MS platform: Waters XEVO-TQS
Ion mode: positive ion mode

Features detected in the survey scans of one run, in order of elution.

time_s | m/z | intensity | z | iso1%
950 | 100.768 | 9.7e6 | - | -
951 | 121.646 | 1.4e7 | - | -
951 | 182.100 | 1.1e7 | - | -
951 | 705.592 | 9.8e6 | - | -
951 | 586.639 | 9.6e6 | - | -
952 | 779.024 | 1.2e7 | - | -
952 | 225.325 | 9.3e6 | - | -
952 | 779.216 | 8.8e6 | - | -
952 | 174.159 | 8.8e6 | - | -
952 | 282.380 | 8.4e6 | - | -
952 | 218.985 | 8.2e6 | - | -
953 | 180.243 | 1.5e7 | - | -
953 | 179.666 | 1.1e7 | - | -
953 | 779.408 | 9.0e6 | - | -
953 | 179.218 | 9.0e6 | - | -
953 | 282.060 | 8.7e6 | - | -
954 | 144.445 | 1.4e7 | - | -
954 | 106.980 | 1.0e7 | - | -
954 | 224.877 | 8.6e6 | - | -
955 | 106.852 | 9.5e6 | - | -
955 | 281.995 | 8.2e6 | - | -
955 | 109.094 | 8.2e6 | - | -
956 | 121.710 | 1.6e7 | - | -
956 | 94.812 | 9.8e6 | - | -
956 | 219.113 | 9.3e6 | - | -
956 | 176.913 | 9.2e6 | - | -
957 | 180.179 | 1.8e7 | - | -
957 | 100.960 | 1.2e7 | - | -
957 | 118.188 | 8.4e6 | - | -
957 | 82.900 | 8.3e6 | - | -
957 | 81.235 | 8.1e6 | - | -
957 | 94.620 | 7.5e6 | - | -
958 | 705.400 | 9.1e6 | - | -
958 | 219.049 | 9.0e6 | - | -
958 | 218.857 | 7.5e6 | - | -
959 | 193.755 | 8.5e6 | - | -
959 | 577.099 | 7.8e6 | - | -
959 | 394.818 | 7.7e6 | - | -
959 | 228.206 | 7.2e6 | - | -
960 | 133.430 | 9.4e6 | - | -
